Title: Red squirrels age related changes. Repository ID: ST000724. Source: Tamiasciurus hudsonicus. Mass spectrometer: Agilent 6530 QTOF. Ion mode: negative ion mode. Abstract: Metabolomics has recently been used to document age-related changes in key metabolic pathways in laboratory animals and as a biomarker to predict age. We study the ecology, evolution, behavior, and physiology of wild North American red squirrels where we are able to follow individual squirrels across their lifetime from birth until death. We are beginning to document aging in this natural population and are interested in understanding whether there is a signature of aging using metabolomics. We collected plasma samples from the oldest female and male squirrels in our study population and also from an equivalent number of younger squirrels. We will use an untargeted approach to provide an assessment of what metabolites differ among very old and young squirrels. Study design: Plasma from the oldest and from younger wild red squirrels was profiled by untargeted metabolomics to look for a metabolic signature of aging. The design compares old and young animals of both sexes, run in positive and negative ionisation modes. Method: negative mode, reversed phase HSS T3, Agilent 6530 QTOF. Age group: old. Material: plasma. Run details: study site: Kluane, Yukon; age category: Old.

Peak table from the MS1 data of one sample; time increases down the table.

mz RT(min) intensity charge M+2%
409.146 1.82 2.4e3 - -
283.096 1.82 2.1e3 - -
143.047 1.82 2.0e3 - -
435.112 1.82 1.7e3 1 -
615.095 1.83 7.2e3 1 40
534.171 1.83 4.0e3 - -
432.113 1.83 2.8e3 1 -
219.077 1.83 1.9e3 - -
131.035 1.83 7.1e3 1 -
292.140 1.84 2.3e3 - -
399.113 1.84 1.8e3 - -
399.117 1.85 1.6e3 - -
625.120 1.86 3.6e3 1 -
397.031 1.86 1.7e3 - -
282.084 1.87 7.5e3 1 -
586.141 1.87 6.4e3 1 39
357.099 1.87 5.5e3 - -
318.062 1.87 2.3e3 - -
330.069 1.87 1.8e3 - -
619.106 1.87 1.6e3 1 -
803.235 1.88 1.2e4 1 12
847.199 1.88 1.1e4 1 11
550.165 1.88 1.0e4 1 8
571.131 1.88 1.0e4 1 44
818.247 1.88 7.6e3 1 13
205.036 1.88 6.4e3 1 -
655.103 1.88 5.5e3 1 -
840.229 1.88 2.5e3 - -
841.198 1.88 2.4e3 1 -
88.988 1.88 2.4e3 - -
391.937 1.88 1.7e3 - -
428.125 1.89 3.1e3 1 -
197.056 1.90 5.2e3 - -
182.045 1.90 3.0e3 - -
379.081 1.90 2.8e3 - -
677.082 1.90 2.4e3 1 -
592.154 1.90 2.0e3 - -
160.044 1.91 6.4e3 - -
403.050 1.91 2.8e3 - -
209.070 1.91 2.3e3 - -
197.807 1.94 4.0e3 - -
195.810 1.94 3.5e3 - -
257.819 1.95 4.6e3 - -
199.804 1.95 2.2e3 - -
259.816 1.95 1.7e3 - -
255.822 1.96 5.4e3 - -
164.945 1.96 3.9e3 - -
265.085 1.97 3.1e3 1 -
157.012 1.97 3.0e3 - -
366.022 1.97 2.9e3 - -
191.051 1.97 1.8e3 - -
146.982 1.97 1.8e3 - -
207.836 1.98 1.7e3 - -
207.050 1.98 3.1e3 - -
205.839 1.98 1.8e3 - -
160.060 2.03 1.6e3 - -
277.086 2.05 2.4e3 - -
265.080 2.08 2.2e3 1 -
274.002 2.09 2.4e3 - -
315.074 2.12 5.1e3 - -
203.055 2.12 4.3e3 - -
131.034 2.13 7.7e3 1 -
191.052 2.13 2.5e3 - -
145.050 2.14 1.1e4 - -
251.078 2.14 2.9e3 - -
87.009 2.14 1.9e3 - -
127.039 2.14 1.7e3 - -
313.057 2.17 2.9e3 1 -
141.016 2.17 2.1e3 - -
140.986 2.17 1.9e3 - -
129.018 2.19 1.8e3 - -
147.065 2.20 4.1e3 - -
297.118 2.21 1.7e3 - -
253.063 2.22 1.7e3 - -
197.023 2.23 1.7e3 - -
133.049 2.23 1.7e3 - -
190.050 2.24 5.3e3 - -
275.064 2.24 3.7e3 1 -
234.989 2.24 1.6e3 - -
295.102 2.24 1.7e3 - -
227.997 2.27 7.4e3 1 -
140.988 2.28 1.6e3 - -
216.981 2.29 9.1e3 1 12
277.084 2.29 4.2e3 - -
172.998 2.29 3.7e3 1 -
185.042 2.29 2.7e3 - -
235.033 2.29 2.1e3 - -
171.065 2.29 1.9e3 - -
253.068 2.29 2.4e3 - -
265.092 2.30 1.9e3 - -
71.051 2.30 1.7e3 - -
183.027 2.33 7.0e3 - -
207.051 2.33 2.6e3 - -
365.133 2.33 1.7e3 - -
234.984 2.33 1.6e3 - -
174.996 2.34 1.7e3 - -
313.056 2.37 3.7e3 1 -
283.069 2.37 2.2e3 - -
174.955 2.42 3.3e3 - -
159.065 2.42 1.9e3 - -
294.064 2.44 4.0e3 - -
347.100 2.44 1.7e3 - -
301.062 2.47 3.1e3 - -
309.110 2.47 2.0e3 - -
171.066 2.48 7.8e3 1 -
232.976 2.48 6.1e3 - -
275.056 2.48 2.2e3 - -
295.055 2.48 1.9e3 - -
215.033 2.49 8.7e3 - -
87.045 2.49 6.1e3 - -
293.054 2.49 5.3e3 - -
217.030 2.49 2.9e3 - -
207.048 2.49 2.7e3 - -
175.059 2.49 2.0e3 - -
315.072 2.49 4.1e3 - -
564.191 2.49 2.8e3 1 -
683.264 2.49 2.7e3 1 -
289.944 2.49 2.2e3 - -
445.118 2.49 2.0e3 - -
290.015 2.49 1.6e3 - -
222.030 2.50 7.9e3 1 35
419.119 2.50 3.3e3 1 -
344.134 2.50 2.7e3 - -
300.047 2.50 2.5e3 - -
284.018 2.50 2.5e3 - -
365.020 2.50 2.5e3 1 -
260.060 2.51 3.7e3 1 -
200.048 2.52 2.3e3 - -
413.103 2.52 2.3e3 1 -
429.076 2.52 1.7e3 - -
166.077 2.54 2.4e3 - -
294.038 2.54 2.2e3 - -
329.148 2.56 2.1e3 1 -
376.047 2.57 1.0e4 1 9
698.180 2.57 5.2e3 1 19
147.046 2.57 3.5e3 - -
352.135 2.57 2.8e3 - -
398.030 2.57 1.6e3 - -
248.945 2.58 2.0e3 - -
109.029 2.59 8.3e3 - -
246.945 2.59 5.7e3 - -
237.066 2.59 2.5e3 - -
268.938 2.59 1.8e3 - -
256.973 2.61 6.7e3 1 -
145.055 2.62 2.0e3 - -
144.066 2.63 8.6e3 - -
536.127 2.63 5.9e3 1 -
343.066 2.64 4.3e3 1 -
197.808 2.64 4.2e3 - -
195.810 2.64 3.3e3 - -
199.804 2.64 2.0e3 - -
129.019 2.64 1.7e3 - -
277.083 2.65 3.7e3 - -
265.128 2.69 1.8e3 - -
164.944 2.69 1.7e3 - -
131.035 2.69 6.1e3 - -
267.108 2.74 1.1e4 1 -
257.079 2.74 1.7e3 - -
426.089 2.75 2.7e3 1 -
237.098 2.75 2.3e3 - -
294.063 2.79 3.8e3 - -
164.941 2.79 1.6e3 - -
313.056 2.80 4.9e3 1 -
171.066 2.82 3.3e3 - -
241.082 2.83 2.9e3 - -
287.088 2.84 8.7e3 1 6
277.060 2.84 6.6e3 1 32
304.083 2.84 1.9e3 - -
246.993 2.87 8.8e3 1 -
329.057 2.87 3.0e3 - -
145.052 2.89 2.4e3 - -
136.991 2.89 8.9e3 - -
216.982 2.89 4.5e3 - -
87.045 2.89 2.4e3 - -
309.109 2.89 2.1e3 - -
73.030 2.89 1.7e3 - -
140.992 2.90 2.2e3 - -
301.057 2.90 2.0e3 - -
191.019 2.92 1.8e3 - -
225.062 2.92 1.8e3 - -
160.842 2.93 1.1e4 - -
164.836 2.93 3.3e3 - -
162.839 2.94 9.9e3 - -
257.818 2.94 3.6e3 - -
483.076 2.95 7.8e3 1 7
233.013 2.99 3.2e3 - -
185.043 2.99 4.4e3 - -
175.013 2.99 2.0e3 - -
161.080 3.01 1.1e4 1 -
215.033 3.02 2.1e3 - -
207.051 3.03 3.6e3 - -
156.066 3.04 2.1e3 - -
219.107 3.06 1.9e3 - -
130.087 3.09 2.3e3 - -
194.047 3.11 1.8e3 - -
230.952 3.13 3.4e3 - -
368.971 3.14 5.0e3 1 13
255.822 3.14 4.1e3 - -
240.978 3.14 5.7e3 - -
225.079 3.15 1.9e3 - -
205.839 3.18 1.8e3 - -
236.096 3.22 1.0e4 1 7
178.977 3.22 1.7e3 - -
149.025 3.24 2.3e3 - -
343.069 3.24 2.2e3 - -
191.023 3.25 1.9e3 - -
302.034 3.29 2.3e3 - -
313.090 3.34 2.5e3 - -
217.016 3.34 2.3e3 - -
382.101 3.34 2.3e3 1 -
178.977 3.35 1.7e3 - -
246.993 3.37 4.6e3 - -
276.062 3.38 2.7e3 - -
256.078 3.38 1.7e3 - -
254.079 3.39 5.8e3 - -
437.213 3.39 1.9e3 - -
238.076 3.39 1.9e3 - -
286.091 3.39 4.0e3 1 -
212.003 3.44 5.6e3 - -
176.038 3.45 4.6e3 - -
140.986 3.45 2.4e3 - -
174.956 3.47 4.2e3 - -
167.033 3.50 1.9e3 - -
185.043 3.51 3.7e3 - -
194.046 3.51 1.8e3 - -
175.012 3.52 2.2e3 - -
213.038 3.52 1.8e3 - -
279.107 3.54 2.9e3 - -
483.077 3.60 8.2e3 1 9
343.069 3.60 6.8e3 1 -
345.123 3.60 3.0e3 - -
339.069 3.60 2.9e3 - -
215.034 3.60 2.8e3 - -
309.143 3.60 2.3e3 - -
355.068 3.61 7.1e3 1 -
272.073 3.62 3.3e3 - -
326.127 3.62 2.6e3 - -
143.036 3.62 2.6e3 - -
289.095 3.62 2.4e3 - -
71.051 3.62 1.7e3 - -
233.102 3.63 2.8e3 - -
231.087 3.63 2.3e3 - -
217.020 3.64 7.4e3 - -
273.066 3.64 4.8e3 - -
212.002 3.64 4.5e3 - -
237.045 3.64 3.3e3 - -
187.060 3.64 3.1e3 - -
489.110 3.64 2.1e3 - -
301.068 3.64 2.1e3 - -
523.142 3.64 1.8e3 - -
274.043 3.64 3.3e3 - -
300.074 3.64 2.0e3 - -
303.071 3.65 3.8e3 - -
433.148 3.65 3.8e3 - -
262.043 3.65 2.8e3 - -
191.023 3.66 7.6e3 1 -
649.209 3.66 4.8e3 1 68
116.051 3.66 3.7e3 - -
283.086 3.66 3.1e3 - -
385.140 3.66 2.4e3 1 -
383.144 3.66 2.1e3 - -
275.109 3.66 2.0e3 - -
681.228 3.66 1.7e3 1 74
655.226 3.67 6.7e3 1 69
839.310 3.67 5.9e3 1 96
868.263 3.67 3.5e3 1 94
302.037 3.67 3.0e3 - -
189.076 3.68 8.2e3 1 -
249.087 3.68 4.3e3 1 -
665.182 3.68 3.1e3 1 80
264.052 3.68 2.7e3 - -
371.124 3.68 2.3e3 1 -
383.140 3.68 1.9e3 - -
425.122 3.68 1.7e3 - -
265.072 3.69 4.0e3 - -
243.050 3.69 3.4e3 1 -
445.134 3.69 2.5e3 - -
301.072 3.69 1.7e3 - -
491.123 3.69 3.0e3 - -
311.082 3.69 2.4e3 - -
264.049 3.69 2.3e3 - -
371.120 3.69 2.2e3 1 38
285.060 3.69 2.1e3 - -
315.101 3.69 1.7e3 - -
267.077 3.69 1.6e3 - -
263.040 3.70 8.6e3 - -
299.072 3.70 4.8e3 - -
323.014 3.70 3.7e3 - -
497.138 3.70 3.3e3 - -
487.113 3.70 3.0e3 - -
351.089 3.70 2.1e3 - -
225.061 3.70 1.9e3 - -
333.042 3.71 2.1e3 - -
253.062 3.72 9.0e3 1 -
324.006 3.72 2.6e3 - -
217.027 3.73 4.0e3 - -
281.070 3.73 3.2e3 - -
343.988 3.73 1.8e3 - -
363.109 3.74 2.8e3 1 -
339.062 3.74 2.6e3 - -
382.101 3.74 2.1e3 - -
247.028 3.74 2.0e3 - -
239.009 3.75 2.5e3 1 -
295.048 3.75 2.0e3 - -
215.033 3.77 3.0e3 - -
401.155 3.77 2.3e3 - -
375.180 3.78 2.4e3 1 44
174.956 3.81 4.3e3 - -
207.051 3.81 2.8e3 - -
373.092 3.83 2.7e3 - -
175.096 3.84 1.8e3 - -
160.841 3.85 6.7e3 - -
162.838 3.85 6.1e3 - -
164.836 3.85 1.8e3 - -
374.957 3.89 1.7e3 - -
345.018 3.91 2.2e3 - -
383.116 3.92 2.8e3 1 -
305.915 3.92 2.0e3 - -
249.038 3.93 3.8e3 - -
363.108 3.93 2.5e3 1 -
121.029 3.94 3.2e3 - -
321.038 3.94 5.4e3 - -
478.102 3.95 4.0e3 1 16
504.173 3.95 3.1e3 - -
254.081 3.95 2.7e3 - -
264.110 3.95 2.0e3 - -
218.104 3.96 8.9e3 1 -
422.114 3.96 2.1e3 - -
511.056 3.97 2.7e3 1 13
490.081 3.97 2.5e3 - -
131.071 3.98 2.4e3 - -
613.141 3.99 1.8e3 - -
651.072 3.99 1.7e3 - -
327.072 4.00 2.9e3 1 -
405.011 4.00 1.7e3 1 -
369.015 4.02 3.5e3 - -
156.066 4.03 7.7e3 - -
411.924 4.03 5.8e3 - -
308.048 4.03 5.1e3 - -
447.900 4.03 3.5e3 - -
409.926 4.04 8.5e3 - -
197.807 4.05 1.9e3 - -
343.021 4.06 5.3e3 - -
355.067 4.06 4.7e3 1 -
384.989 4.06 1.7e3 - -
375.035 4.07 3.7e3 - -
641.138 4.07 3.1e3 1 -
410.930 4.07 1.7e3 - -
230.997 4.08 5.8e3 - -
445.903 4.08 3.9e3 - -
179.043 4.08 3.4e3 - -
615.095 4.09 4.0e3 1 -
901.163 4.09 1.1e4 1 19
305.033 4.09 7.0e3 1 -
625.049 4.09 2.9e3 1 20
109.030 4.09 2.5e3 - -
895.146 4.09 2.2e3 1 -
195.811 4.09 1.8e3 - -
609.079 4.10 5.3e3 - -
175.024 4.10 4.5e3 - -
383.030 4.10 4.5e3 - -
113.021 4.10 3.4e3 - -
567.043 4.10 2.0e3 - -
917.130 4.10 1.9e3 1 19
624.042 4.11 2.9e3 - -
257.819 4.16 4.5e3 - -
555.136 4.16 4.3e3 1 11
137.024 4.17 2.6e3 - -
577.119 4.17 2.5e3 1 -
224.056 4.18 1.8e3 - -
190.054 4.19 9.0e3 - -
164.835 4.20 2.9e3 - -
401.108 4.20 2.3e3 - -
265.075 4.24 1.7e3 1 -
235.073 4.24 2.4e3 - -
305.036 4.29 8.9e3 1 -
131.071 4.30 2.4e3 - -
244.998 4.30 2.2e3 - -
215.004 4.33 2.4e3 - -
162.838 4.34 8.1e3 - -
255.821 4.34 4.5e3 - -
222.076 4.34 4.2e3 1 -
405.041 4.34 2.3e3 1 -
338.057 4.34 2.3e3 1 -
327.024 4.35 6.9e3 - -
561.122 4.35 5.3e3 1 15
307.040 4.35 3.0e3 - -
195.810 4.35 1.7e3 - -
329.023 4.36 2.2e3 - -
259.816 4.36 1.8e3 - -
399.024 4.36 1.6e3 - -
330.029 4.37 1.7e3 - -
179.046 4.39 2.8e3 - -
158.082 4.39 4.0e3 - -
187.059 4.42 5.8e3 - -
143.070 4.42 3.3e3 - -
260.991 4.43 5.8e3 1 -
281.100 4.45 7.4e3 - -
289.898 4.46 2.7e3 - -
189.011 4.47 2.5e3 - -
